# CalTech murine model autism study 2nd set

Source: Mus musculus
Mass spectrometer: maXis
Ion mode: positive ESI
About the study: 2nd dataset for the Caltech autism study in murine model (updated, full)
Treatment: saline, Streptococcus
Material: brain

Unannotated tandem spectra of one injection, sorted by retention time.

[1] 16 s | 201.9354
**>33%** 201.937
**8-33%** 84.083; 112.115
**<8%** 129.138; 156.980; 157.096

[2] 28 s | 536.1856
**>33%** 136.063; 137.047; 268.106
**8-33%** 269.106
**<8%** 133.052; 138.049; 268.051; 270.109; 299.057; 382.047

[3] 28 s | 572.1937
**>33%** 136.063; 137.047; 268.105
**8-33%** 269.091
**<8%** 80.922; 128.883; 138.047; 270.102; 327.070; 428.032

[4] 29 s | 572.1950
**>33%** 136.063; 137.046; 268.106
**8-33%** 269.090
**<8%** 97.029; 119.032; 138.051; 268.052; 270.083; 270.110

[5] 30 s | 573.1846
**>33%** 136.063; 137.047; 268.105
**8-33%** 269.093
**<8%** 119.036; 148.065; 174.040; 232.086; 270.105; 306.084

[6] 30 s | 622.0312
**>33%** 622.030
**8-33%** 137.048; 268.106
**<8%** 245.940; 247.935; 290.924; 331.962; 336.948; 349.973; 393.975

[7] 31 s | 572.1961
**>33%** 136.063; 137.047; 268.105
**8-33%** 269.092
**<8%** 138.046; 148.057; 152.060; 270.088; 305.103; 306.081

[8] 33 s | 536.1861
**>33%** 136.063; 137.047; 268.105
**8-33%** 269.095
**<8%** 138.050; 270.103

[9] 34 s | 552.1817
**>33%** 152.058; 284.101
**8-33%** 153.060; 268.106; 285.103
**<8%** 135.032; 136.064; 137.046; 269.101; 422.118

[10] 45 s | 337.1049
**>33%** 337.108
**8-33%** 131.058; 157.106; 200.918; 210.031; 216.986; 227.179; 262.003; 310.046; 324.941

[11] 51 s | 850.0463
**>33%** 808.000
**8-33%** 675.977; 809.009; 850.057
**<8%** 382.085; 425.889; 432.354; 453.996; 474.784; 713.375

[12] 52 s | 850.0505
**>33%** 808.002; 850.048
**8-33%** 136.064; 247.938; 563.980; 675.961; 809.014
**<8%** 451.958; 494.174; 584.455

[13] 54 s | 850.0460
**>33%** 808.003; 850.044
**8-33%** 563.972
**<8%** 169.076; 391.938; 609.314; 675.985; 678.011; 808.976; 809.017

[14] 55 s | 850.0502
**>33%** 808.005; 850.054
**8-33%** 541.397; 675.977; 694.006; 809.005
**<8%** 136.065; 175.983; 234.000; 286.984

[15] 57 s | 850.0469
**>33%** 807.998; 850.043
**8-33%** 247.934; 340.934; 675.981; 809.000
**<8%** 635.948; 676.028; 696.667; 807.911

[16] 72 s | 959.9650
**>33%** 959.961
**8-33%** 219.085; 368.872; 378.937; 407.932; 450.167; 475.348; 562.851; 766.787; 835.829

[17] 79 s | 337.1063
**>33%** 337.104
**8-33%** 131.007; 136.064; 189.128; 293.061; 318.019
**<8%** 228.879; 254.842; 290.986; 335.035

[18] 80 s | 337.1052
**>33%** 337.109
**8-33%** 184.006; 195.014; 239.055; 256.083; 267.018; 296.847; 308.885; 317.122; 329.835

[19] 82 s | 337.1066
**>33%** 337.105
**8-33%** 97.026; 130.051; 136.062; 148.996; 185.969; 190.022; 231.022; 296.965; 319.284

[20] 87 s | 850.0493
**>33%** 808.002; 850.043
**8-33%** 675.987; 808.997
**<8%** 215.980; 227.924; 249.973; 359.953; 522.764; 693.992

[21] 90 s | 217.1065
**>33%** 217.109
**8-33%** 87.096; 116.051; 173.113; 182.029; 183.023; 188.110; 194.986; 195.014; 212.019

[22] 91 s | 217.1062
**>33%** 217.104
**8-33%** 84.962; 87.024; 102.053; 135.116; 146.026; 148.059; 171.033; 175.110; 202.993

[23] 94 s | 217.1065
**>33%** 217.105
**8-33%** 126.093; 130.053; 148.061; 162.028; 184.100; 200.100; 202.114; 204.072
**<8%** 130.033

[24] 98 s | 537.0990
**>33%** 136.063; 508.007; 537.099
**8-33%** 231.047; 330.061; 428.036; 437.158; 438.166; 489.991; 509.007

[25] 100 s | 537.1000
**>33%** 136.063; 177.034; 298.096; 428.035; 437.155; 508.009; 537.103
**8-33%** 129.105; 130.051; 262.136

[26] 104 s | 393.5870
**>33%** 136.063; 348.069
**8-33%** 86.095; 172.087; 243.091; 312.051; 341.123
**<8%** 148.065; 166.087; 349.070

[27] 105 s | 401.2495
**>33%** 106.051; 136.079; 401.249
**8-33%** 86.097; 119.047; 134.047; 178.087; 297.056; 398.848; 399.220

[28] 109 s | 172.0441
**>33%** 150.015; 172.042
**8-33%** 127.053; 143.999; 153.095
**<8%** 101.043; 105.018; 147.921; 167.950

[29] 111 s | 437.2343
**>33%** 435.188; 437.232
**8-33%** 86.095; 129.071; 155.083; 242.159; 270.112; 373.204; 418.223; 434.710

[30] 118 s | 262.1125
**>33%** 262.112
**8-33%** 76.022; 105.036; 132.011; 168.056; 242.120; 243.780; 245.081; 259.150
**<8%** 216.139

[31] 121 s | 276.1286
**>33%** 276.127
**8-33%** 154.121; 156.082; 197.110; 201.049; 203.060; 206.047; 212.109; 258.095; 264.000

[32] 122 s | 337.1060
**>33%** 337.109
**8-33%** 132.007; 146.996; 162.058; 247.999; 290.998; 292.155; 295.680; 317.156; 318.157

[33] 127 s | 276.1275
**>33%** 276.128
**8-33%** 130.089; 132.014; 156.943; 162.022; 172.136; 174.065; 189.117; 203.053; 259.154

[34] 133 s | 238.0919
**>33%** 238.091
**8-33%** 134.095; 192.084
**<8%** 86.003; 108.088; 119.090; 145.089; 149.045; 151.060; 158.098

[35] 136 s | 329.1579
**>33%** 329.157
**8-33%** 117.090; 139.106; 149.061; 169.152; 188.019; 196.069; 262.023; 288.994; 313.159

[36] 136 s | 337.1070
**>33%** 337.105
**8-33%** 166.082; 199.097; 277.163; 292.139; 317.174; 319.111; 319.265; 327.386; 335.179

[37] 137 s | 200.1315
**>33%** 121.081; 129.105; 140.105; 140.142; 146.961; 154.127; 156.078; 158.117; 176.964; 176.984

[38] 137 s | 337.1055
**>33%** 337.106
**8-33%** 106.063; 146.121; 174.059; 181.045; 205.948; 217.107; 275.052; 310.980; 317.020

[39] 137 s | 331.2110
**>33%** 331.210
**8-33%** 149.060
**<8%** 204.947; 214.832; 246.985; 273.172; 283.083; 292.788; 294.104; 329.185

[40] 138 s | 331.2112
**>33%** 331.211
**8-33%** 329.137; 329.195
**<8%** 121.020; 142.030; 149.051; 160.048; 175.038; 232.094; 267.217

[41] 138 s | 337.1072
**>33%** 337.109
**8-33%** 149.133; 158.093; 171.119; 243.973; 265.062; 302.104; 303.158; 311.803; 329.240

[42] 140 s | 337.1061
**>33%** 337.103
**8-33%** 133.108; 284.153; 293.071; 309.118; 335.152
**<8%** 235.102; 243.102; 271.062; 277.148

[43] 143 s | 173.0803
**>33%** 173.083
**8-33%** 84.963; 132.004; 133.969; 150.014; 161.083; 168.014
**<8%** 149.990; 156.001; 162.932

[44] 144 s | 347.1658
**>33%** 212.111; 347.165
**8-33%** 85.032; 97.068; 137.094; 154.123; 163.084; 244.139; 244.161; 259.013

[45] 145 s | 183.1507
**>33%** 156.138; 183.152
**8-33%** 97.971; 113.966; 115.984; 141.960; 150.062; 151.058; 159.971; 177.978

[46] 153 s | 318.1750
**>33%** 318.174
**8-33%** 163.114; 182.154; 214.187; 258.156; 286.151
**<8%** 165.122; 223.046; 238.009; 272.100

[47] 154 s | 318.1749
**>33%** 318.176
**8-33%** 213.206; 214.185
**<8%** 85.066; 99.029; 195.142; 223.120; 240.142; 286.143; 316.148

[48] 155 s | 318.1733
**>33%** 318.171
**8-33%** 132.012; 161.025; 198.189; 213.204; 228.991; 233.978; 257.016; 316.153; 316.657

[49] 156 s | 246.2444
**>33%** 246.243
**<8%** 81.033; 128.064; 132.010; 199.000; 201.007; 202.223; 222.049; 227.104; 228.241

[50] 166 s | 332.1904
**>33%** 332.191
**8-33%** 149.058; 230.121; 271.043; 315.164
**<8%** 132.011; 212.110; 272.003; 281.112; 314.302

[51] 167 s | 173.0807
**>33%** 173.081
**8-33%** 132.948; 148.049; 149.943; 150.016; 168.024
**<8%** 129.063

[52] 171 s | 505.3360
**>33%** 505.338
**<8%** 129.869; 211.014; 235.981; 238.969; 337.016; 371.131; 463.068; 472.132; 486.678

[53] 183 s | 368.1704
**>33%** 368.170
**8-33%** 88.022; 117.070; 134.030; 141.073; 143.087; 169.107; 247.153; 279.126
**<8%** 128.064

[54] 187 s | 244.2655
**>33%** 100.022; 121.998; 167.024; 170.052; 175.042; 184.059; 207.069; 225.146; 231.988; 242.051

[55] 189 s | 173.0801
**>33%** 150.016; 173.078
**8-33%** 133.930; 149.943; 151.017; 151.933
**<8%** 131.911; 167.944

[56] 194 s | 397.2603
**>33%** 259.171; 267.125; 285.134
**8-33%** 163.112; 203.105; 219.175; 260.170; 323.188; 341.195; 395.211

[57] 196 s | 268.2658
**>33%** 268.264
**8-33%** 86.058; 172.053; 193.020; 223.054; 245.087; 246.993; 255.969
**<8%** 107.049; 113.965

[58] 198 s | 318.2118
**>33%** 300.199; 316.324
**8-33%** 135.114; 143.004; 196.208; 204.939; 254.202; 272.072; 311.157; 316.290

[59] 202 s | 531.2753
**>33%** 119.086
**8-33%** 133.066; 263.128; 531.275
**<8%** 91.055; 118.089; 120.090; 135.082; 397.201; 411.181

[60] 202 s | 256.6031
**>33%** 107.088; 135.080; 245.098; 254.097
**8-33%** 169.050; 178.058; 191.023; 225.029; 244.080; 255.102

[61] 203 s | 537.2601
**>33%** 119.086; 123.056; 415.213
**8-33%** 135.081; 281.140; 416.214
**<8%** 120.090; 124.058; 129.054; 417.221

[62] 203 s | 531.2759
**>33%** 119.086
**8-33%** 118.085; 120.090; 133.066; 263.129; 531.276
**<8%** 135.080; 397.203; 411.185; 437.189

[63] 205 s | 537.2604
**>33%** 119.087; 123.056; 415.212
**8-33%** 120.089; 135.081; 281.141; 416.217
**<8%** 81.033; 129.053; 534.409

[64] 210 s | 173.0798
**>33%** 173.079
**8-33%** 83.006; 97.026; 112.028; 132.006; 135.030; 143.039; 150.016; 154.985; 161.052

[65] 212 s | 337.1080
**>33%** 337.109
**8-33%** 114.927; 145.097; 154.947; 189.159; 229.121; 242.884; 280.976; 318.949; 331.224

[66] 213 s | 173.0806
**>33%** 173.079
**8-33%** 84.958; 114.975; 128.993; 130.996; 132.009; 149.993; 150.014; 159.935
**<8%** 132.896

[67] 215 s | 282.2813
**>33%** 282.282
**8-33%** 135.078; 147.068; 189.138; 190.996; 252.266; 253.282; 264.271
**<8%** 79.053; 115.037

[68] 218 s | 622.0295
**>33%** 622.030
**8-33%** 361.269
**<8%** 289.948; 310.175; 311.938; 337.111; 351.962; 393.975; 540.004; 558.017

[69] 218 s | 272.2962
**>33%** 123.079; 149.058; 170.071; 206.072; 215.076; 234.982; 239.164; 240.099; 255.132; 270.310

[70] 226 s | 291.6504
**>33%** 181.025; 184.075; 198.969; 240.103; 257.017; 267.044
**8-33%** 121.110; 139.031; 212.999; 227.065

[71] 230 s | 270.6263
**>33%** 136.936; 154.940; 172.951; 190.966; 228.981; 241.146; 246.991
**8-33%** 147.002; 213.118; 226.129

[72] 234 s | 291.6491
**>33%** 104.106; 172.954; 184.075; 216.983; 240.097
**8-33%** 86.099; 91.056; 125.001; 167.020; 180.957

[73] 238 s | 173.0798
**>33%** 173.079
**8-33%** 84.959; 97.105; 119.004; 131.933; 132.003; 135.008; 149.944; 149.997; 157.056

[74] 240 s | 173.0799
**>33%** 150.017; 173.080
**8-33%** 131.929; 132.004; 149.950; 157.009
**<8%** 140.950; 149.840

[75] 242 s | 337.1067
**>33%** 337.102
**8-33%** 131.088; 174.973; 212.984; 237.085; 256.217; 261.025; 263.168; 275.205; 298.054

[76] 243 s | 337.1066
**>33%** 337.104
**8-33%** 219.985; 244.131; 244.988; 282.032; 317.090; 335.186
**<8%** 93.072; 295.944; 306.061

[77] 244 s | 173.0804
**>33%** 173.078
**8-33%** 149.939; 162.011; 169.003
**<8%** 131.952; 150.009; 167.024; 167.954; 168.027

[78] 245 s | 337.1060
**>33%** 337.110
**8-33%** 95.087; 162.134; 175.034; 211.008; 230.211; 244.759; 313.984; 314.983; 319.289

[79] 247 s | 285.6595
**>33%** 88.876; 104.109; 121.028; 162.947; 180.944; 184.075; 240.102; 267.885; 276.801; 277.158

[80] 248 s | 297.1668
**>33%** 85.100; 136.936; 184.074; 196.933; 240.103; 246.992; 256.007; 273.722; 277.156; 294.145

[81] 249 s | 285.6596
**>33%** 104.111; 112.993; 125.101; 125.976; 130.984; 184.080; 228.982; 261.232; 270.184; 277.159

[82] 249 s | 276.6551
**>33%** 85.062; 86.095; 104.122; 155.038; 184.077; 185.050; 240.243; 245.152; 257.147; 273.761

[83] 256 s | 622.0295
**>33%** 622.032
**8-33%** 540.009
**<8%** 215.002; 245.944; 287.955; 289.942; 331.957; 373.960; 393.973; 477.988

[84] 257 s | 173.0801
**>33%** 173.079
**8-33%** 113.007; 132.006; 135.032; 149.939; 150.016
**<8%** 122.022; 154.977; 165.008

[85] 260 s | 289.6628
**>33%** 112.988; 123.116; 131.004; 135.121; 148.113; 164.107; 180.957; 184.073; 218.076; 240.101

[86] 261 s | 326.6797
**>33%** 281.159; 290.167; 310.309
**8-33%** 163.016; 184.075; 210.972; 228.983; 240.105; 258.043; 326.678

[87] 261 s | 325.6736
**>33%** 184.079; 240.101; 281.157; 290.161; 310.311
**8-33%** 179.082; 185.079; 198.970; 280.777; 280.837

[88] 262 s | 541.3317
**>33%** 104.108; 485.266; 541.330
**8-33%** 105.109; 146.980; 339.292; 486.270; 504.338
**<8%** 184.077; 340.299

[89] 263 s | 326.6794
**>33%** 184.074; 240.103; 290.163; 310.312
**8-33%** 167.054; 185.073; 198.966; 236.932; 280.298; 311.324

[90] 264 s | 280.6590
**>33%** 104.107; 125.002; 149.021; 180.962; 184.075; 216.976; 228.982; 240.100; 258.040; 279.076

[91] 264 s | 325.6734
**>33%** 281.160; 290.167
**8-33%** 112.999; 162.949; 167.034; 184.071; 240.108; 301.167; 301.677; 310.312

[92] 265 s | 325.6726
**>33%** 290.159; 310.315
**8-33%** 122.102; 151.013; 154.052; 263.087; 277.132; 280.914; 281.164; 284.123

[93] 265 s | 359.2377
**>33%** 359.238
**8-33%** 111.123; 198.222; 256.227; 257.230; 342.220; 342.249
**<8%** 109.064; 162.030; 208.205

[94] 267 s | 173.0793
**>33%** 173.078
**8-33%** 113.038; 128.110; 128.987; 132.006; 133.924; 143.004; 150.021; 151.983; 170.965

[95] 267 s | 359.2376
**>33%** 256.214; 359.239
**8-33%** 80.950; 198.214; 239.183; 257.213; 257.230; 340.169; 342.218; 346.151

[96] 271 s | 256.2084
**>33%** 256.208
**8-33%** 123.078; 181.067; 196.109; 199.138; 212.147; 254.194
**<8%** 136.125; 184.114; 242.999

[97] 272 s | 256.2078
**>33%** 256.207
**8-33%** 105.037; 163.971; 167.021; 172.114; 198.127; 200.140; 212.150; 226.158; 254.194

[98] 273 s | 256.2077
**>33%** 256.208
**8-33%** 113.121; 123.045; 135.117; 198.126; 199.112; 199.138; 214.962; 226.161; 227.164

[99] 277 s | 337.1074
**>33%** 337.106
**8-33%** 95.085; 187.033; 261.987; 263.013; 264.920; 281.100; 301.221; 302.669; 335.130

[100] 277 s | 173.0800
**>33%** 173.081
**8-33%** 119.001; 133.930; 150.015; 168.017
**<8%** 99.004; 120.025; 130.086; 132.888; 150.942

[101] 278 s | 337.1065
**>33%** 337.105
**8-33%** 179.073; 212.168; 241.024; 270.949; 295.265; 312.866; 314.842; 332.972; 335.125

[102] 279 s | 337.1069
**>33%** 335.130; 337.103
**8-33%** 135.925; 193.018; 294.213; 294.260; 306.122; 306.694; 308.071; 319.260

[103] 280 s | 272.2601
**>33%** 272.263
**8-33%** 163.030; 228.104; 250.973; 254.252
**<8%** 123.116; 230.250; 244.260; 253.212; 255.109

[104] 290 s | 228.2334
**>33%** 228.237
**8-33%** 131.963; 164.968; 167.068; 186.957; 186.975; 211.094; 217.060
**<8%** 161.959; 162.095

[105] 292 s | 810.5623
**>33%** 184.075; 810.558
**8-33%** 133.088; 177.115; 419.185; 806.578; 807.581
**<8%** 247.208; 291.234; 796.552

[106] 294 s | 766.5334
**>33%** 766.536
**8-33%** 89.062; 133.086; 147.080; 177.114; 184.076; 247.209; 291.234; 749.524; 762.579

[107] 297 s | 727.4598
**>33%** 727.462
**<8%** 184.076; 199.095; 243.121; 271.154; 291.236; 375.202; 641.352; 723.506; 724.509

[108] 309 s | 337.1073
**>33%** 337.107
**8-33%** 156.065; 178.978; 248.966; 275.139; 278.993; 285.156; 293.070; 312.855; 335.309

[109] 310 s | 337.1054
**>33%** 337.107
**8-33%** 89.059; 179.009; 185.032; 210.997; 226.949; 321.016; 335.169
**<8%** 238.895; 274.922

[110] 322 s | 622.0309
**>33%** 622.026
**8-33%** 287.954; 540.014
**<8%** 351.961; 353.962; 415.978; 455.995; 475.999; 477.988; 558.015

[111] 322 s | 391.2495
**>33%** 391.246
**8-33%** 104.071; 154.938; 184.072; 205.206; 218.157; 330.199; 339.000; 365.004; 389.262

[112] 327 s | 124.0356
**>33%** 80.048; 116.023; 124.038
**8-33%** 110.979

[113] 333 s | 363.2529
**>33%** 363.254
**8-33%** 128.972; 132.012; 185.079; 189.052; 278.017; 326.959; 338.993; 361.155; 361.281

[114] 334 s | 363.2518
**>33%** 363.251
**8-33%** 94.077; 202.932; 261.044; 283.193; 283.978; 321.215; 338.165; 343.224; 351.018

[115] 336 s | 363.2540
**>33%** 363.254
**8-33%** 153.002; 184.077; 185.081; 201.126; 261.012; 269.111; 271.063; 272.944; 322.274

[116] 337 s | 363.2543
**>33%** 88.014; 109.101; 149.014; 294.822; 329.142; 337.875; 338.996; 340.133; 351.081; 356.300

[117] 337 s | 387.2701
**>33%** 387.268
**8-33%** 109.102; 121.104; 162.023; 284.254; 313.207; 317.914; 323.034; 370.275; 371.289

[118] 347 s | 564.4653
**>33%** 564.465
**8-33%** 270.281; 321.207
**<8%** 128.045; 136.015; 161.103; 231.093; 269.925; 475.167; 518.988
